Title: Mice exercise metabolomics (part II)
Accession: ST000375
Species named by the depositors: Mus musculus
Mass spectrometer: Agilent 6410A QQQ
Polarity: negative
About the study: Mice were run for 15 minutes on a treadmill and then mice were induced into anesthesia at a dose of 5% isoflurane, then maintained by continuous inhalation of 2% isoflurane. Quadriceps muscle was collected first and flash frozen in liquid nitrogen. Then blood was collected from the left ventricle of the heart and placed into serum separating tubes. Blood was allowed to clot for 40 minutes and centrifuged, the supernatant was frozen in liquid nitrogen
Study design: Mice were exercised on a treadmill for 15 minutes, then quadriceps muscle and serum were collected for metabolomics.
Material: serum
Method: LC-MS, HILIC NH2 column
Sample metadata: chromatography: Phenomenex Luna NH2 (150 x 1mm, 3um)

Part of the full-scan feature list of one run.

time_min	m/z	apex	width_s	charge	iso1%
22.26	272.887	1.4e3	60	-	-
22.26	186.978	1.1e3	27	-	-
22.26	191.023	1.0e3	13	-	-
22.26	331.921	9.3e2	11	-	-
22.28	325.026	1.2e3	11	-	-
22.28	195.039	7.6e2	38	-	-
22.28	501.268	7.6e2	59	-	-
22.30	276.936	1.4e3	61	-	-
22.30	248.976	1.2e3	50	-	-
22.30	209.073	1.1e3	16	-	-
22.31	366.891	1.9e3	38	-	-
22.33	214.919	1.9e3	16	-	-
22.33	283.267	1.4e3	14	-	-
22.33	199.809	1.1e3	15	-	-
22.33	414.877	1.1e3	14	-	-
22.35	162.841	1.3e3	6	-	-
22.36	705.995	9.4e2	53	-	-
22.38	209.939	2.2e3	25	-	-
22.40	249.040	1.9e3	6	-	-
22.40	197.810	1.6e3	7	-	-
22.40	283.272	1.5e3	7	-	-
22.40	208.074	1.4e3	7	-	-
22.40	157.126	1.3e3	11	-	-
22.40	294.891	9.1e2	13	-	-
22.41	194.913	1.4e3	11	-	-
22.41	208.079	1.4e3	9	-	-
22.41	196.905	1.3e3	6	-	-
22.41	325.022	1.2e3	17	-	-
22.41	380.907	9.3e2	6	-	-
22.43	199.812	8.5e2	5	-	-
22.45	198.960	1.2e3	38	-	-
22.46	331.927	1.1e3	9	-	-
22.48	274.887	1.2e3	38	-	-
22.48	414.882	9.6e2	24	-	-
22.48	115.078	8.1e2	19	-	-
22.50	272.888	1.3e3	10	-	-
22.50	263.059	7.6e2	10	-	-
22.51	332.922	1.8e3	22	-	-
22.51	313.916	1.5e3	6	-	-
22.51	162.846	1.4e3	6	-	-
22.51	489.286	9.7e2	8	-	-
22.51	191.025	8.8e2	9	-	-
22.51	248.048	8.5e2	12	-	-
22.51	372.975	7.6e2	42	-	-
22.55	214.918	1.9e3	43	-	-
22.55	521.987	1.7e3	11	-	-
22.55	160.847	1.4e3	23	-	-
22.55	274.881	1.0e3	14	-	-
22.56	249.041	2.1e3	36	-	-
22.56	209.068	1.0e3	19	-	-
22.58	311.914	1.4e3	10	-	-
22.58	285.102	1.4e3	8	-	-
22.58	191.023	1.2e3	30	-	-
22.58	248.976	1.0e3	10	-	-
22.60	194.910	1.4e3	16	-	-
22.60	313.912	1.4e3	10	-	-
22.60	199.808	8.1e2	11	-	-
22.60	285.051	7.8e2	10	-	-
22.61	297.828	1.8e3	15	-	-
22.61	134.900	8.0e2	33	-	-
22.61	475.848	7.5e2	22	-	-
22.63	255.827	1.8e3	46	-	-
22.63	403.076	1.5e3	12	-	-
22.63	325.021	1.1e3	24	-	-
22.63	199.812	7.8e2	8	-	-
22.65	261.060	1.8e3	29	-	-
22.65	272.885	1.3e3	8	1	30
22.65	327.019	7.8e2	10	-	-
22.68	157.126	1.6e3	20	-	-
22.68	156.949	1.5e3	12	-	-
22.68	477.266	9.8e2	67	-	-
22.70	331.922	1.1e3	29	-	-
22.70	212.932	8.4e2	14	-	-
22.70	365.891	8.1e2	23	-	-
22.70	334.151	7.8e2	12	-	-
22.71	297.824	1.5e3	8	-	-
22.71	219.849	1.3e3	26	-	-
22.71	186.976	1.1e3	13	-	-
22.71	518.854	1.0e3	68	-	-
22.71	370.873	1.0e3	34	-	-
22.71	221.847	7.8e2	45	-	-
22.73	338.899	1.7e3	21	-	-
22.73	162.843	1.5e3	36	-	-
22.73	260.923	1.4e3	17	-	-
22.73	174.062	7.8e2	35	-	-
22.73	259.821	7.4e2	17	-	-
22.75	335.907	2.2e3	21	-	-
22.76	283.267	1.7e3	40	-	-
22.76	289.911	1.1e3	12	-	-
22.76	294.892	9.1e2	30	-	-
22.76	195.037	7.5e2	9	-	-
22.78	197.812	1.9e3	28	-	-
22.78	143.112	8.2e2	42	-	-
22.78	339.041	8.1e2	13	-	-
22.81	155.953	1.9e3	9	-	-
22.81	196.912	1.2e3	9	-	-
22.81	248.980	1.1e3	8	-	-
22.81	212.937	1.1e3	32	-	-
22.81	380.912	9.2e2	30	-	-
22.83	214.921	1.9e3	9	-	-
22.83	176.052	1.7e3	27	-	-
22.83	283.271	1.6e3	10	-	-
22.83	157.129	1.5e3	21	-	-
22.83	257.827	1.4e3	8	-	-
22.83	276.940	1.3e3	8	-	-
22.83	186.980	1.2e3	24	-	-
22.83	274.888	9.5e2	14	-	-
22.85	208.074	1.6e3	31	-	-
22.85	339.035	9.3e2	23	-	-
22.86	352.860	1.2e3	111	-	-
22.86	489.280	9.4e2	46	-	-
22.86	433.300	8.5e2	38	-	-
22.88	313.914	1.6e3	14	-	-
22.88	397.869	1.4e3	60	-	-
22.90	195.816	1.5e3	34	-	-
22.90	289.912	1.4e3	42	-	-
22.90	248.974	1.4e3	9	-	-
22.90	475.847	9.3e2	65	-	-
22.91	311.913	1.9e3	49	-	-
22.91	366.890	1.6e3	21	-	-
22.91	196.907	1.5e3	17	-	-
22.91	211.934	1.1e3	32	-	-
22.93	293.895	8.3e2	22	-	-
22.93	199.808	7.7e2	10	-	-
22.95	287.915	2.3e3	42	-	-
22.95	230.921	7.7e2	16	-	-
22.96	297.827	1.8e3	38	-	-
22.96	534.811	1.1e3	43	-	-
22.98	259.924	1.9e3	47	-	-
23.00	176.048	2.0e3	40	-	-
23.00	160.844	1.5e3	14	-	-
23.00	157.128	1.4e3	15	-	-
23.00	414.878	1.2e3	41	-	-
23.00	503.279	1.2e3	30	-	-
23.00	518.851	1.0e3	8	-	-
23.00	461.270	9.0e2	30	-	-
23.01	197.811	1.9e3	13	-	-
23.01	212.933	8.5e2	12	-	-
23.03	261.061	1.8e3	34	-	-
23.05	263.059	8.0e2	21	-	-
23.06	160.847	1.7e3	11	-	-
23.06	209.069	9.9e2	12	-	-
23.08	313.914	1.6e3	11	-	-
23.08	285.103	1.5e3	25	-	-
23.10	518.856	1.0e3	10	-	-
23.10	211.939	8.7e2	9	-	-
23.10	115.081	7.7e2	35	-	-
23.11	212.937	9.2e2	10	-	-
23.13	59.018	1.0e3	49	-	-
23.13	195.039	8.3e2	15	-	-
23.15	196.910	1.3e3	10	-	-
23.15	325.026	1.1e3	9	-	-
23.15	503.284	1.1e3	12	-	-
23.15	171.143	9.0e2	49	-	-
23.15	398.867	8.9e2	49	-	-
23.16	276.936	1.5e3	42	-	-
23.16	219.851	9.9e2	19	-	-
23.16	456.835	9.5e2	62	-	-
23.18	440.876	1.6e3	93	-	-
23.18	283.272	1.5e3	10	-	-
23.18	248.050	9.3e2	34	-	-
23.20	338.901	1.8e3	45	-	-
23.20	197.813	1.6e3	37	-	-
23.20	162.843	1.4e3	46	-	-
23.20	248.978	1.1e3	15	-	-
23.21	290.911	1.2e3	73	-	-
23.25	193.059	1.3e3	20	-	-
23.25	248.973	1.0e3	10	-	-
23.26	157.126	1.5e3	22	-	-
23.26	209.069	1.0e3	10	-	-
23.28	276.934	1.3e3	9	-	-
23.28	380.909	8.9e2	56	-	-
23.30	335.906	2.3e3	61	-	-
23.30	283.269	1.8e3	13	-	-
23.30	474.842	1.7e3	9	-	-
23.30	518.851	1.1e3	21	-	-
23.31	338.904	1.7e3	11	-	-
23.31	257.824	1.3e3	47	-	-
23.31	395.871	1.3e3	132	-	-
23.31	299.826	1.2e3	10	-	-
23.31	219.848	1.2e3	37	-	-
23.31	289.916	1.0e3	10	-	-
23.31	398.863	8.9e2	20	-	-
23.31	115.080	8.4e2	15	-	-
23.31	293.894	8.1e2	33	-	-
23.31	335.799	7.7e2	17	-	-
23.33	259.925	1.9e3	10	-	-
23.33	299.821	1.2e3	10	-	-
23.33	331.922	1.0e3	22	-	-
23.33	439.877	8.5e2	27	-	-
23.35	414.879	1.1e3	48	-	-
23.35	370.873	1.1e3	37	-	-
23.35	248.050	7.7e2	20	-	-
23.36	325.026	1.1e3	17	-	-
23.36	177.049	9.7e2	7	-	-
23.36	248.978	8.1e2	9	-	-
23.38	313.913	1.5e3	9	-	-
23.38	195.814	1.3e3	12	-	-
23.38	253.025	1.1e3	9	-	-
23.38	212.937	7.9e2	9	-	-
23.40	477.269	8.1e2	13	-	-
23.40	270.944	7.7e2	14	-	-
23.41	214.920	2.0e3	44	-	-
23.41	503.284	1.2e3	8	-	-
23.43	311.917	1.6e3	11	-	-
23.43	171.145	8.8e2	7	-	-
23.45	155.950	2.0e3	72	-	-
23.45	285.054	9.0e2	29	-	-
23.45	439.882	7.7e2	11	-	-
23.46	332.920	2.1e3	61	-	-
23.46	397.868	1.4e3	49	-	-
23.46	177.043	1.0e3	26	-	-
23.46	230.921	9.6e2	15	-	-
23.48	474.845	2.0e3	53	-	-
23.48	440.872	2.0e3	6	-	-
23.48	156.950	1.8e3	15	-	-
23.48	174.062	8.4e2	39	-	-
23.48	192.074	8.1e2	34	-	-
23.51	285.103	1.7e3	37	-	-
23.51	313.909	1.6e3	7	-	-
23.51	160.846	1.3e3	38	-	-
23.51	283.266	1.3e3	17	-	-
23.51	380.904	7.7e2	7	-	-
23.53	289.915	1.1e3	8	-	-
23.55	299.822	1.2e3	24	-	-
23.55	194.914	1.2e3	11	-	-
23.55	398.868	1.1e3	31	-	-
23.56	272.886	1.4e3	27	-	-
23.56	439.874	8.4e2	7	-	-
23.58	208.074	1.5e3	22	-	-
23.60	534.811	1.2e3	51	-	-
23.60	339.038	8.4e2	18	-	-
23.61	440.876	1.9e3	31	1	42
23.61	476.845	8.6e2	23	-	-
23.65	259.925	1.7e3	6	-	-
23.65	186.977	1.1e3	36	-	-
23.66	157.129	1.3e3	30	-	-
23.66	209.071	1.1e3	20	-	-
23.68	274.881	1.0e3	14	-	-
23.70	156.948	1.7e3	19	-	-
23.70	276.935	1.5e3	34	-	-
23.70	208.077	1.2e3	11	-	-
23.70	439.880	7.8e2	14	-	-
23.70	171.142	7.5e2	34	-	-
23.71	313.914	1.6e3	16	-	-
23.71	198.959	1.2e3	63	-	-
23.71	186.979	1.1e3	10	-	-
23.71	534.817	1.0e3	8	-	-
23.73	414.874	1.1e3	13	-	-
23.73	248.047	9.0e2	21	-	-
23.75	287.916	1.9e3	14	-	-
23.75	283.269	1.5e3	20	-	-
23.76	195.813	1.3e3	34	-	-
23.76	248.974	1.0e3	28	-	-
23.76	253.019	9.9e2	13	-	-
23.76	230.918	8.4e2	26	-	-
23.78	155.950	1.9e3	15	-	-
23.78	1033.988	1.2e3	168	-	-
23.78	289.912	1.0e3	23	-	-
23.78	380.906	8.5e2	15	1	38
23.80	176.048	2.2e3	49	-	-
23.80	274.886	1.2e3	60	-	-
23.80	199.810	1.0e3	54	-	-
23.80	356.998	8.5e2	25	-	-
23.81	197.809	1.7e3	14	-	-
23.81	329.927	1.2e3	44	-	-
23.81	143.111	1.0e3	48	-	-
23.81	59.017	8.3e2	33	-	-
23.83	311.912	2.0e3	28	-	-
23.83	186.976	1.1e3	17	-	-
23.83	285.048	1.0e3	6	-	-
23.83	339.033	7.7e2	7	-	-
23.85	365.891	7.6e2	16	-	-
23.86	335.904	2.2e3	21	-	-
23.86	212.934	8.4e2	36	-	-
23.88	208.075	1.5e3	18	-	-
23.88	173.078	9.0e2	27	-	-
23.88	191.022	8.1e2	28	-	-
23.88	489.277	7.7e2	33	-	-
23.90	503.282	1.1e3	30	-	-
23.90	370.869	1.0e3	12	-	-
23.90	191.025	7.9e2	15	-	-
23.91	156.953	1.6e3	8	-	-
23.91	197.813	1.6e3	15	-	-
23.91	325.022	1.2e3	28	-	-
23.91	339.038	9.4e2	9	-	-
23.93	313.910	1.7e3	21	-	-
23.93	177.046	1.1e3	17	-	-
23.93	380.911	8.9e2	6	-	-
23.95	160.848	1.4e3	8	-	-
23.95	193.058	1.1e3	16	-	-
23.95	230.922	7.4e2	8	-	-
23.96	474.846	2.3e3	9	-	-
23.96	209.941	2.1e3	8	-	-
23.96	196.908	1.5e3	42	-	-
23.96	332.922	1.5e3	7	-	-
23.96	299.826	1.0e3	8	-	-
23.96	256.242	8.6e2	8	-	-
24.00	261.062	2.0e3	8	-	-
24.00	162.845	1.1e3	5	-	-
24.00	221.843	8.4e2	7	-	-
24.01	311.915	1.9e3	7	-	-
24.01	366.890	1.6e3	49	-	-
24.03	518.851	1.2e3	26	-	-
24.08	194.934	1.0e3	6	-	-
24.08	212.963	8.1e2	6	-	-
24.18	160.846	1.4e3	23	-	-
24.18	331.922	1.1e3	5	-	-
24.18	263.057	8.7e2	25	-	-
24.21	209.938	2.2e3	9	-	-
24.21	285.103	1.7e3	33	-	-
24.23	195.814	1.3e3	15	-	-
24.23	196.909	1.3e3	10	-	-
24.23	274.882	1.2e3	7	-	-
24.23	705.995	9.0e2	61	-	-
24.23	198.958	8.3e2	12	-	-
24.25	214.917	1.8e3	16	-	-
24.25	177.045	1.1e3	23	-	-
24.25	162.841	1.1e3	7	-	-
24.25	352.863	9.1e2	61	-	-
24.25	270.944	8.2e2	14	-	-
24.25	441.875	8.0e2	16	-	-
24.26	338.901	1.7e3	74	-	-
24.26	259.927	1.7e3	9	-	-
24.26	414.880	1.3e3	41	-	-
24.26	248.974	1.2e3	10	-	-
24.26	256.241	9.1e2	42	-	-
24.28	293.895	1.1e3	24	-	-
24.28	487.283	1.1e3	16	-	-
24.28	209.070	1.0e3	20	-	-
24.28	174.064	8.1e2	9	-	-
24.28	335.799	8.0e2	14	-	-
24.28	475.844	7.7e2	17	-	-
24.30	193.063	1.3e3	13	-	-
24.30	398.867	1.1e3	18	-	-
24.30	177.049	1.1e3	8	-	-
24.30	487.289	9.6e2	9	-	-
24.30	503.282	9.5e2	58	-	-
24.31	337.901	2.1e3	13	-	-
24.31	366.892	1.6e3	62	-	-
24.31	518.852	9.8e2	39	-	-
24.31	199.807	7.6e2	13	-	-
24.33	331.926	1.2e3	11	-	-
24.33	352.860	9.8e2	20	-	-
24.33	230.921	8.7e2	14	-	-
24.35	325.025	1.3e3	11	1	31
24.35	255.827	1.3e3	22	-	-
24.35	395.873	1.1e3	38	-	-
24.35	475.850	8.4e2	10	-	-
24.36	276.935	1.5e3	32	-	-
24.36	456.837	9.9e2	66	-	-
24.36	290.905	8.6e2	8	-	-
24.38	253.021	9.4e2	13	-	-
24.40	283.269	1.5e3	37	-	-
24.40	397.870	1.3e3	91	-	-
24.40	219.853	1.2e3	23	-	-
24.41	208.077	1.6e3	24	-	-
24.41	257.823	1.5e3	15	-	-
24.41	219.849	1.4e3	7	-	-
24.41	196.906	1.4e3	4	-	-
24.41	212.936	1.1e3	16	-	-
24.41	248.050	9.3e2	33	-	-
24.43	337.904	2.3e3	23	-	-
24.43	313.912	1.6e3	38	-	-
24.43	195.816	1.2e3	15	-	-
24.43	274.883	1.0e3	8	-	-
24.43	143.112	8.4e2	20	-	-
24.43	221.846	7.7e2	15	-	-
24.45	162.844	1.4e3	29	-	-
24.45	339.039	9.6e2	16	-	-
24.45	290.911	9.6e2	11	-	-
24.45	806.996	7.8e2	5	-	-
24.46	272.889	1.5e3	35	-	-
24.46	534.813	1.0e3	26	-	-
24.46	370.873	9.9e2	57	-	-
24.46	199.810	8.7e2	5	-	-
24.48	440.880	1.5e3	16	-	-
24.50	197.813	1.6e3	36	-	-
24.50	1040.033	1.0e3	10	-	-
24.51	318.891	8.7e2	38	-	-
24.53	260.925	1.4e3	23	-	-
24.53	274.887	1.2e3	36	-	-
24.55	487.289	1.1e3	9	-	-
24.55	289.914	1.0e3	33	-	-
24.58	329.927	1.2e3	25	-	-
24.58	442.876	9.0e2	9	-	-
24.60	156.952	1.8e3	22	-	-
24.60	297.827	1.4e3	28	-	-
24.60	255.829	1.3e3	22	-	-
24.60	209.073	8.3e2	9	-	-
24.60	134.901	7.7e2	17	-	-
24.61	259.925	1.9e3	26	-	-
24.61	196.907	1.3e3	8	-	-
24.61	534.809	1.1e3	16	-	-
24.63	248.979	1.1e3	16	-	-
24.63	260.922	1.1e3	5	-	-
24.66	198.957	9.1e2	34	-	-
24.66	143.114	8.8e2	16	-	-
24.66	270.944	8.0e2	11	-	-
24.66	191.023	7.9e2	9	-	-
